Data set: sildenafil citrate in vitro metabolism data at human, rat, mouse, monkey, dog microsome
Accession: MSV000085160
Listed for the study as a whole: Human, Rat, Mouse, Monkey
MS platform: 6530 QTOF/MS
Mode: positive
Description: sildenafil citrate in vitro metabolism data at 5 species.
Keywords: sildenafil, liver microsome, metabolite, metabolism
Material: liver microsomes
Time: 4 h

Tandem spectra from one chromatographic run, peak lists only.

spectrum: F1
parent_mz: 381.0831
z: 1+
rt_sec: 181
mz: [107.9441,108.0466,109.0286,112.1320,120.9556,125.0684,126.0750,129.1358,130.0650,136.0599,137.0650,149.0713,149.0914,173.0717,200.9263,202.9088,203.1397,203.1711,204.9485,216.9132,220.0715,220.9221,224.2766,226.9349,230.9196,234.9282,241.8600,243.8561,258.8708,277.9542,282.8817,304.8557,322.8506,323.8527,344.0197,344.0550]
RelativeIntensity: [7,44,17,12,6,12,11,17,14,37,14,13,10,9,19,94,6,5,13,19,7,100,3,16,5,12,4,10,20,16,20,15,8,6,7,4]

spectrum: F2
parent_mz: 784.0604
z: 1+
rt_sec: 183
mz: [136.0594,137.0561,150.0667,152.0737,161.0789,175.9998,178.0857,204.0689,250.0936,274.8559,312.0532,313.0495,320.0510,330.0607,330.9418,332.9236,339.9987,350.0080,368.0251,410.9023,411.9244,432.0203,437.9862,447.8290,447.9691,449.9696,465.9912,467.9926,472.9283,527.9509,536.0561,570.1584,573.0648,580.7685,591.6032,732.7595]
RelativeIntensity: [24,30,22,14,23,32,61,33,69,23,21,51,14,35,100,14,72,76,27,36,20,33,35,17,33,28,28,14,23,17,16,18,18,22,17,14]

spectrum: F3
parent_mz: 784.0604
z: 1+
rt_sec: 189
mz: [101.0476,136.9395,136.9822,174.0180,178.0894,196.1008,204.0626,232.0840,250.0943,312.0519,313.0539,330.0563,330.9472,340.0091,350.0082,351.0056,368.0189,374.0259,412.8957,419.9648,437.9890,444.9584,447.9839,448.9832,453.1634,457.0018,466.0005,492.7038,513.9539,525.9467,538.7625,545.9807,549.7537,631.9479,688.0427,724.0285]
RelativeIntensity: [71,41,29,33,87,32,24,59,25,19,21,59,48,69,100,30,36,26,42,38,38,58,77,33,19,34,47,19,25,21,28,39,23,36,87,26]

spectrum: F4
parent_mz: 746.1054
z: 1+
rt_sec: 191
mz: [108.0460,136.0623,137.0648,150.0562,151.0576,176.9919,178.0888,204.0653,222.0813,258.0461,276.0697,302.0443,303.0476,312.0507,320.0535,321.0587,330.0604,400.0232,410.0344,428.0412,496.0394,507.9970,594.0156]
RelativeIntensity: [11,24,3,23,2,4,7,3,3,4,7,100,12,6,26,8,3,9,5,3,3,2,4]

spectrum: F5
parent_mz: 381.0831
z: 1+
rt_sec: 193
mz: [106.0300,108.0445,113.1143,115.0882,119.0331,120.0440,120.9542,122.0574,136.0625,136.9335,147.0509,148.9687,150.0638,160.0812,161.8960,174.0706,176.0578,178.9690,182.9580,184.9007,186.0668,189.0684,195.9976,200.9231,202.9101,214.0791,216.9175,220.9180,222.0042,243.8481,244.8871,263.8793,306.8358,316.0226,324.8547,372.6577]
RelativeIntensity: [5,4,4,2,7,7,20,5,73,6,5,14,11,6,12,5,4,4,8,7,4,3,4,22,40,6,6,100,6,6,5,6,3,3,4,3]

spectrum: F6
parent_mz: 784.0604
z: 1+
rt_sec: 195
mz: [132.0825,150.0490,160.0775,179.0891,204.0672,270.0469,296.0061,302.0396,312.0527,312.9252,313.0566,321.0647,330.9326,331.0640,340.0007,340.2173,341.0194,350.0094,350.6788,368.0251,392.8928,396.1045,410.9053,418.9749,419.9626,420.9857,447.9763,448.9009,453.1578,494.8396,502.9576,533.3781,538.8158,648.9803,668.7318,689.0276]
RelativeIntensity: [28,27,11,25,27,12,15,18,20,50,27,13,50,19,100,24,21,60,11,32,32,13,56,17,13,16,21,20,16,11,24,12,21,21,26,17]

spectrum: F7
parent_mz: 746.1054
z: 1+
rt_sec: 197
mz: [108.0457,109.0561,136.0637,150.0562,151.0573,176.9922,178.0877,204.0655,222.0781,258.0549,276.0620,302.0449,303.0490,312.0471,320.0557,321.0575,330.0527,400.0165,410.0253,428.0396,508.0138,594.0214]
RelativeIntensity: [19,2,29,25,3,5,4,4,3,3,6,100,15,3,23,7,3,9,5,5,3,3]

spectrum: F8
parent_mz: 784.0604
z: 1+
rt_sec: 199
mz: [108.0441,160.0772,216.9001,242.0166,282.9092,298.8565,302.0433,312.0562,312.9225,330.9490,339.9989,340.7750,346.9576,350.0007,358.0095,369.0167,410.8780,437.9813,447.9915,466.0085,466.8435,473.9470,492.1704,502.7121,517.9510,528.9635,529.8823,534.9420,542.6710,593.7542,615.0577,627.8768,631.9941,670.0604,671.2293,692.6407]
RelativeIntensity: [27,53,25,67,45,24,28,25,45,66,42,23,31,79,41,38,37,23,61,100,21,32,27,35,28,41,25,46,41,29,31,45,28,31,31,36]

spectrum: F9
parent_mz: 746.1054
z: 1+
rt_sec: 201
mz: [106.0257,108.0433,109.0459,136.0625,137.0636,150.0558,151.0603,176.9956,204.0704,258.0522,276.0652,302.0443,303.0467,304.0362,312.0540,320.0561,321.0600,330.0612,400.0205,410.0291,428.0374,508.0023,576.0018,594.0129]
RelativeIntensity: [2,10,2,29,3,44,2,3,3,2,10,100,13,3,6,23,6,2,14,4,3,3,3,3]

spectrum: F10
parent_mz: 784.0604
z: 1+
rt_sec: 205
mz: [136.0615,150.0506,196.0944,204.0563,221.0878,250.0866,274.1059,296.0089,302.0403,303.0467,312.0512,312.9253,330.0604,330.9451,340.0002,341.9980,350.0025,357.0302,368.0126,394.8858,399.9352,404.2342,410.8598,420.9706,466.9818,482.5229,510.9032,517.9401,520.7512,533.0087,534.9843,550.8148,554.7349,631.9734,647.7277,752.8535]
RelativeIntensity: [44,41,25,76,24,100,23,55,60,42,82,58,77,91,62,21,60,35,61,37,28,27,31,23,28,27,36,44,40,25,38,29,32,38,23,31]

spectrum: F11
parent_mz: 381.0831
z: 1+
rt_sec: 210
mz: [108.0417,111.0434,116.0918,118.0595,120.0436,120.9509,121.0807,124.0369,136.0626,150.0538,158.8941,160.0715,173.0733,182.9118,184.9058,199.8873,201.8888,202.9142,204.9303,215.8578,216.8979,218.9213,220.9199,221.0418,225.8784,226.8682,232.8705,236.0274,237.9937,239.8695,242.8833,254.8319,256.2820,280.8827,304.8097,312.3112]
RelativeIntensity: [10,13,7,22,11,12,5,11,100,9,5,5,5,9,35,8,4,45,12,8,14,10,94,4,5,22,8,4,11,9,7,12,9,15,8,5]

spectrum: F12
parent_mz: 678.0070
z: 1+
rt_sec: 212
mz: [108.0423,136.0574,137.0637,174.0167,216.9007,251.1178,259.8277,259.9222,260.0139,260.0562,270.9096,312.0522,312.9239,313.0677,314.1066,330.0681,330.9402,350.0103,364.9102,386.0295,399.1025,402.8300,410.9081,412.9040,440.7797,447.9787,459.8171,464.2147,464.7703,502.8067,522.7601,524.6744,532.9405,604.7903,604.8477,621.8694]
RelativeIntensity: [11,37,13,16,12,12,100,9,17,9,19,9,8,42,8,52,17,7,11,20,12,25,22,17,9,12,12,7,9,12,33,8,8,11,7,7]

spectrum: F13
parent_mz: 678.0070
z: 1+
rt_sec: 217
mz: [136.0602,150.0542,174.0204,183.1395,199.1029,216.8973,222.0716,232.9633,234.9139,251.0836,290.2178,301.8236,318.8435,322.8630,330.0670,330.9452,332.0531,332.1346,346.3130,346.3514,358.9082,364.9246,382.9101,402.8461,410.9259,412.3723,447.9711,463.7638,465.9824,482.8110,489.3660,507.2000,525.7759,568.6570,586.3870,647.0308]
RelativeIntensity: [83,43,29,41,22,29,42,58,13,21,14,22,40,54,63,23,17,100,19,12,21,53,31,12,76,14,27,22,54,22,21,13,19,26,12,13]

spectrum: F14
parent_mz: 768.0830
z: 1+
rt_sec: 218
mz: [119.0541,120.9663,136.0540,150.0565,179.0921,204.0727,206.0710,214.0739,223.0848,280.0177,292.8206,296.9521,298.0540,314.9546,325.0357,330.0597,418.7481,421.0197,443.4931,454.8007,483.9422,503.9348,513.9474,518.9962,520.9935,521.9529,530.9734,531.9987,546.7837,581.0396,599.9632,616.0729,617.0004,634.5839,670.1130,750.0604]
RelativeIntensity: [25,27,24,100,42,62,49,60,27,24,23,36,25,52,22,32,29,22,47,35,32,90,36,48,39,36,24,23,25,24,25,42,37,27,44,36]

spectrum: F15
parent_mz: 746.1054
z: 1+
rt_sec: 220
mz: [108.0457,136.0627,137.0623,150.0547,176.9928,178.0852,204.0638,232.0813,276.0656,302.0448,303.0528,312.0598,320.0551,321.0585,330.0653,382.0059,400.0234,410.0264,428.0356,514.0516,594.0128]
RelativeIntensity: [11,40,2,27,11,9,15,2,3,100,11,4,31,6,4,3,14,5,2,3,4]

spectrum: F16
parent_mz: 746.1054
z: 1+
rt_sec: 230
mz: [108.0449,109.0463,136.0603,150.0564,151.0594,152.0551,160.0707,175.0913,176.9973,178.0863,203.0862,204.0660,205.0647,221.0894,222.0710,258.0530,276.0604,301.0664,302.0463,303.0458,304.0527,320.0538,400.0161,410.0275,428.0381,438.1030,489.9940,517.0931,576.0214,594.0201]
RelativeIntensity: [17,5,58,34,7,2,2,2,4,4,3,6,2,3,3,6,11,2,100,15,3,46,14,2,4,3,5,3,2,6]

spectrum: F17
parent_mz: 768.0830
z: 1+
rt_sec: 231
mz: [117.0543,119.0095,136.0563,150.0518,158.0438,167.0782,222.0810,232.0795,233.0814,239.1041,250.0978,278.9304,284.1663,296.9500,302.0318,314.9605,315.8973,324.0251,334.0341,343.0466,366.9950,368.0002,386.9689,394.9105,421.0075,432.0025,434.0182,486.0044,490.9507,503.9518,520.9783,522.9478,615.9899,655.0706,660.8563,753.0772]
RelativeIntensity: [30,39,47,50,28,31,71,22,21,30,42,50,26,50,52,72,27,62,100,38,95,29,41,20,57,35,31,21,30,25,32,33,49,23,36,22]

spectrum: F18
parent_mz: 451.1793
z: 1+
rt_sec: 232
mz: [119.0326,136.9336,169.1081,209.0607,212.0634,216.9013,224.0467,231.8792,236.1001,240.0708,251.0494,253.1003,254.1734,266.9318,274.8317,275.0996,281.1089,282.1141,286.7928,291.1174,297.1007,300.8739,309.1389,310.1457,312.8225,316.2882,318.8309,322.8567,333.8058,335.8531,342.8452,359.1079,377.2138,400.8248,402.8141,416.1435]
RelativeIntensity: [17,14,12,28,14,25,22,12,24,41,14,21,16,22,11,18,93,75,18,12,34,14,35,100,13,11,20,19,12,13,14,16,12,10,18,23]

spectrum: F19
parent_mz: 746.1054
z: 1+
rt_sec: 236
mz: [108.0459,124.0794,136.0622,137.0692,150.0555,151.0560,178.0898,194.0473,204.0711,221.0899,222.0750,276.0584,302.0436,303.0454,304.0470,312.0447,320.0551,321.0599,330.0581,400.0214,410.0242,428.0498,437.0991,490.9781,508.0154,622.0170,729.1060]
RelativeIntensity: [6,2,41,2,27,2,4,2,7,4,6,4,100,10,5,3,22,7,4,7,3,5,4,2,3,2,3]

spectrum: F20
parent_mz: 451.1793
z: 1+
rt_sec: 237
mz: [111.0769,135.0787,150.0575,151.0621,153.0185,161.0566,172.0663,206.9090,215.0914,232.8690,253.0688,253.1085,255.0813,258.8615,262.8806,265.0878,277.8053,280.0938,280.8876,281.1040,281.7498,282.1024,282.8703,291.9012,297.0997,304.8361,309.1330,310.1408,311.1481,320.8808,329.0717,347.0754,360.1317,390.1269,416.1375,441.9203]
RelativeIntensity: [12,15,26,16,11,11,19,16,24,26,27,17,11,21,11,25,13,26,16,100,11,34,11,11,12,11,43,48,26,16,22,12,10,10,23,16]

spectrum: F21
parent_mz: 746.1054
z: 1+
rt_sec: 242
mz: [107.0335,108.0452,122.0531,136.0618,137.0623,150.0560,151.0544,176.9935,178.0869,204.0655,222.0745,243.0929,257.9576,258.0653,276.0677,277.0678,284.0329,301.0507,302.0431,302.2467,303.0451,312.0563,320.0578,400.0285,410.0273,416.0758,420.0920,428.0365,478.0321,489.9960,506.0462,577.1044,594.0144]
RelativeIntensity: [3,10,2,32,5,26,3,2,9,11,2,3,2,5,4,3,3,3,100,2,16,13,25,13,4,2,2,3,2,4,3,3,4]

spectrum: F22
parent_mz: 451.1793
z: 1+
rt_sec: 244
mz: [129.0405,136.0634,164.0857,184.0832,197.0868,216.8944,232.8729,235.0761,238.0886,240.0695,249.1149,252.0976,253.1052,263.0900,265.1265,266.0732,270.7907,279.9292,280.0972,281.1038,282.1108,291.9190,294.1183,297.1039,300.8816,301.0546,309.1272,309.3070,311.1562,312.1587,316.8868,319.1308,325.1192,330.0730,336.8448,384.8068]
RelativeIntensity: [7,17,7,14,9,15,14,9,7,28,7,8,26,8,11,8,9,8,8,100,42,13,20,10,10,9,20,10,8,8,7,8,11,7,14,9]

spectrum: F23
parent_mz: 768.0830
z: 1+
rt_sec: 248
mz: [137.0693,149.0733,151.0558,178.0886,185.0679,203.0737,204.0723,218.9979,270.0153,296.9529,298.9345,312.0511,313.0833,314.9598,326.9884,332.0702,334.0334,370.0549,431.9922,469.9836,495.0185,501.9955,504.9837,518.9985,520.9794,532.0833,584.9679,600.0753,611.9516,616.9931,617.9910,656.0540,671.0908,705.9788,752.2382,756.9812]
RelativeIntensity: [21,39,24,51,23,18,24,18,17,26,20,27,27,52,20,16,100,23,72,24,16,35,16,16,57,22,31,16,26,15,49,28,25,18,15,20]

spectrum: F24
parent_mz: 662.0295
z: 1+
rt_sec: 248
mz: [119.0060,120.9681,139.8557,158.0426,198.9842,200.9308,212.9377,214.0701,222.0683,237.8983,282.8747,282.9070,296.9494,298.9026,312.0607,313.0729,314.9609,330.0579,332.9767,334.0298,334.1583,334.8908,334.9829,337.0736,352.9264,372.0201,388.0412,394.9340,450.0189,452.0035,452.3071,510.9334,531.9927,543.6923,556.7137,568.2216]
RelativeIntensity: [20,43,16,44,62,88,93,11,61,11,18,9,36,29,24,13,81,31,52,100,10,68,17,9,11,18,23,54,31,45,10,85,17,26,9,9]

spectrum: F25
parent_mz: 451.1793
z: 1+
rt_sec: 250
mz: [107.0444,125.0681,140.0311,145.0326,157.0742,161.0500,167.0783,168.0829,180.8975,201.9236,202.9148,210.0811,220.9176,226.0907,240.0701,251.0958,254.0776,281.1060,282.1097,288.8589,293.1212,293.8492,295.1120,296.8779,300.8916,305.8972,309.1346,310.1405,311.1460,311.8267,331.0693,334.8130,347.0780,352.8050,391.1280,418.1453]
RelativeIntensity: [9,8,9,7,15,7,19,14,10,7,12,10,10,16,13,11,17,100,17,12,8,20,7,8,9,16,39,25,10,12,8,10,17,6,16,7]

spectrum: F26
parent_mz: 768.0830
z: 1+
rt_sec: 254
mz: [136.0609,150.0514,160.0747,167.0778,204.0734,222.0784,250.0912,286.0535,312.0535,314.9657,326.0372,334.0423,375.9948,383.0608,395.0727,419.9932,421.0219,421.9941,432.0033,432.9981,437.1118,439.0074,474.9933,503.9301,520.0302,520.9728,521.9819,539.0490,580.7626,609.9767,614.9916,618.0041,619.3338,637.0307,652.0737,653.1644]
RelativeIntensity: [42,72,31,41,70,56,41,30,50,40,25,39,28,28,25,30,23,72,24,65,24,36,40,29,26,100,39,29,32,34,40,39,32,27,27,24]

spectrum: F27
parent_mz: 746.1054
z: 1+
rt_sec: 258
mz: [108.0466,109.0444,136.0640,137.0608,150.0558,151.0556,176.9985,178.0871,195.0043,203.0839,204.0637,222.0698,258.0520,276.0735,301.0746,302.0439,302.2586,303.0475,304.0409,312.0548,319.0755,320.0513,321.0586,330.0527,342.9689,372.0777,398.0141,400.0211,410.0253,428.0376,478.0139,485.3649,508.0009,514.0636,559.9834,594.0333]
RelativeIntensity: [4,3,35,4,33,3,4,2,2,3,6,3,3,9,3,100,3,12,2,8,3,32,7,4,2,2,3,16,9,3,6,2,4,3,2,4]

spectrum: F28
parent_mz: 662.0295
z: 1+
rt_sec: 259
mz: [119.0173,136.0655,200.9359,258.1316,278.9226,280.2972,282.8946,294.9295,296.9483,298.8967,312.6835,314.9709,317.9764,318.9677,330.0658,334.0327,360.8726,394.9365,395.1288,396.8141,412.9092,418.8666,424.2646,428.0700,431.9818,432.1303,434.7249,451.9962,460.0199,496.4044,502.7413,511.7642,524.7489,540.0071,574.7215,582.7667]
RelativeIntensity: [21,100,19,14,47,13,36,51,16,12,34,76,20,39,29,37,13,61,19,18,43,49,64,24,14,13,13,36,43,25,47,14,16,20,12,19]

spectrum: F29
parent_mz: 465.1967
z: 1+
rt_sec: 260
mz: [123.0526,124.1153,136.0633,159.0684,167.0667,209.0351,222.9517,225.0850,238.0819,239.0602,244.9785,253.1095,254.1291,268.1295,270.7811,280.0982,281.0966,282.1122,284.8868,293.8216,296.9146,297.0968,302.8517,308.2021,309.1310,310.1454,311.1558,329.0632,334.9128,347.0659,350.7852,358.8260,365.7834,384.8219,404.1482,415.7650]
RelativeIntensity: [32,34,100,26,21,19,33,27,89,73,18,28,63,65,38,71,38,53,56,46,63,35,39,22,40,53,41,41,24,35,18,19,60,55,49,39]

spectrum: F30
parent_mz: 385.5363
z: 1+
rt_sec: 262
mz: [108.0377,119.0349,122.0581,136.0618,138.0550,139.0509,145.0954,150.0518,159.0708,170.9707,176.0726,176.8939,178.0607,182.8984,192.0906,198.8841,202.9168,204.0681,209.8476,212.9286,214.0686,222.8977,223.8914,226.9293,227.8717,232.8671,238.8647,239.8582,240.8455,258.8643,260.9042,268.9298,280.8869,294.8148,304.8641,338.9282]
RelativeIntensity: [13,6,8,100,10,6,13,8,8,13,6,7,22,7,15,8,10,6,6,6,7,11,9,11,6,17,7,14,5,14,16,9,5,7,11,7]

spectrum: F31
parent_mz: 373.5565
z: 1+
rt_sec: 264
mz: [107.0342,107.0707,108.0456,115.9962,119.0375,122.0564,125.0683,126.0726,131.0476,136.0627,136.9298,137.0610,138.9613,147.0706,148.0755,151.0967,158.0601,160.0620,180.9338,190.9197,194.0779,198.8828,204.0638,205.0630,214.8660,216.8917,218.9313,240.0947,276.8677,302.0380]
RelativeIntensity: [2,3,65,3,11,3,7,3,3,100,6,11,5,5,2,3,4,4,2,3,4,4,9,3,2,5,3,2,2,2]

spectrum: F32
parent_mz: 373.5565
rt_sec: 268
mz: [106.0372,106.0661,108.0455,109.0510,118.9244,119.0318,120.0431,120.0743,122.0593,123.0581,123.0922,125.0715,133.0501,136.0636,136.9296,137.0649,148.0328,148.9160,150.0582,176.0690,176.9998,180.0744,194.0829,198.8897,200.0074,200.9228,204.0657,216.9075,220.9102,223.0838,233.8766,240.0908,262.8792,264.8667,302.0399]
RelativeIntensity: [2,3,59,3,2,11,5,3,5,3,3,10,4,100,4,6,3,2,3,4,6,5,3,5,2,3,7,2,2,3,3,3,6,5,3]

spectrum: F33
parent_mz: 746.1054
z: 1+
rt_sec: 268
mz: [136.0641,150.0544,151.0597,158.0570,176.9956,178.0854,179.0942,204.0634,220.0582,222.0905,226.0750,258.0549,276.0717,284.0292,294.0609,302.0420,302.1608,302.2483,303.0430,320.0612,330.0610,339.1407,398.0422,400.0204,410.0230,416.0786,428.0389,430.8739,442.0273,518.7786,550.0272,558.9915,566.7115,594.0305,635.2590]
RelativeIntensity: [20,48,2,8,6,8,4,23,3,4,4,10,4,9,3,100,3,3,19,42,3,2,3,15,6,2,8,2,3,3,3,3,3,8,3]

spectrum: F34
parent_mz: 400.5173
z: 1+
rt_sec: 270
mz: [103.9571,108.0421,119.0352,120.9504,125.0620,136.0634,137.0659,138.0703,147.0639,148.0550,161.0359,169.8951,170.9735,176.9961,181.0011,182.9230,185.0653,200.0034,201.0166,220.9144,240.0373,240.8719,242.8865,245.9896,250.8686,253.1024,262.8755,280.8954,284.0317,286.8972,304.8419,307.8820,316.9384,322.8596,323.3629,342.8546]
RelativeIntensity: [14,32,34,36,37,100,9,16,29,31,6,25,17,32,28,18,39,10,22,43,9,55,10,12,12,8,15,38,23,15,19,9,6,62,10,16]

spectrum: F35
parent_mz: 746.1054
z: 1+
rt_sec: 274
mz: [108.0428,129.0997,136.0645,150.0547,162.0462,176.9952,196.0935,204.0620,256.0457,258.0508,276.0677,301.0681,302.0439,303.0475,304.0380,312.0406,320.0568,321.0508,339.1238,344.0432,400.0221,401.0342,410.0329,437.1195,452.8216,453.2221,465.9243,476.8714,478.9708,489.2631,490.0056,576.0156,577.0135,594.0334,600.7675,632.0983]
RelativeIntensity: [19,3,47,32,3,7,3,19,6,2,18,7,100,11,7,7,31,8,2,3,10,7,6,2,5,2,2,2,2,3,6,3,3,6,4,4]

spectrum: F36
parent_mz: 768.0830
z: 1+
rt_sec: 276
mz: [108.0461,136.0573,150.0563,204.0687,250.1034,251.0946,312.0523,314.9691,334.0338,346.6860,352.9048,354.8915,366.9782,368.0009,368.9943,372.9005,377.9099,394.9240,422.9850,431.9832,441.2140,448.9369,452.9851,486.0289,500.9698,501.9407,518.0015,520.9812,521.9620,530.9999,531.2492,532.9511,611.7373,617.2064,633.3600,671.0985]
RelativeIntensity: [34,43,69,84,17,44,100,55,37,14,13,20,31,20,20,17,53,14,25,26,27,24,13,12,20,28,14,72,40,33,13,16,13,15,43,17]

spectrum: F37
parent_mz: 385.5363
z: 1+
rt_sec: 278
mz: [108.0465,119.0475,133.0236,136.0637,136.9339,136.9658,140.0687,150.0579,152.9097,178.9419,184.9136,186.8985,195.8692,200.9194,201.9162,206.0729,207.0311,210.8996,229.8716,231.8655,233.2160,234.0967,238.8609,240.8963,242.8943,244.9164,255.2377,258.8642,282.8794,290.8520,299.9968,300.8835,312.8796,354.8945,361.9532,376.9813]
RelativeIntensity: [36,10,48,100,22,7,12,13,10,19,10,18,7,8,7,8,6,8,17,11,6,12,6,17,15,8,7,42,25,10,21,15,6,9,7,18]

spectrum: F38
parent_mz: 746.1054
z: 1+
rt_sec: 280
mz: [108.0424,122.0620,136.0618,137.0594,150.0555,151.0617,162.0351,178.0861,204.0682,222.0855,250.0875,271.0594,284.0361,301.0510,302.0443,303.0476,304.0390,312.0524,320.0539,321.0544,374.0398,374.0854,396.9216,400.0211,401.0138,410.0268,412.0143,450.1154,478.0563,506.0655,576.9983,577.0884,594.0334,608.7511,613.0865,622.6392]
RelativeIntensity: [6,3,28,7,32,3,3,7,4,5,4,3,7,3,100,23,6,9,31,12,3,3,3,7,6,8,4,3,3,5,3,4,3,2,9,3]

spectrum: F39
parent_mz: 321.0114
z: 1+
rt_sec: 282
mz: [102.9433,103.9483,106.0356,107.0140,117.8941,118.0404,119.0008,121.0609,125.0609,130.9900,134.0350,136.9346,140.9494,146.0345,149.0636,155.0258,156.9682,159.8935,168.9017,182.9090,184.9016,185.1093,186.9101,198.8671,198.9857,200.9209,201.8837,202.9158,203.0342,205.0475,208.0646,209.0505,217.0412,220.9257,222.0222,257.0786]
RelativeIntensity: [14,4,19,5,7,4,9,4,20,8,12,4,7,8,11,6,7,7,7,17,26,4,6,4,7,5,12,100,8,9,5,4,13,17,5,26]

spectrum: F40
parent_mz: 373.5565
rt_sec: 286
mz: [106.0614,108.0462,110.0562,119.0360,120.0764,136.0631,137.0273,137.0647,138.0506,140.9091,147.0578,148.0389,150.0553,178.0739,182.9272,186.0755,192.0638,200.9236,204.0673,205.0684,226.8925,228.8786,232.8653,242.8918,262.8771,280.8855,302.0452]
RelativeIntensity: [3,29,5,5,3,100,3,8,3,5,4,3,8,2,3,3,3,3,7,3,3,2,3,3,2,12,4]
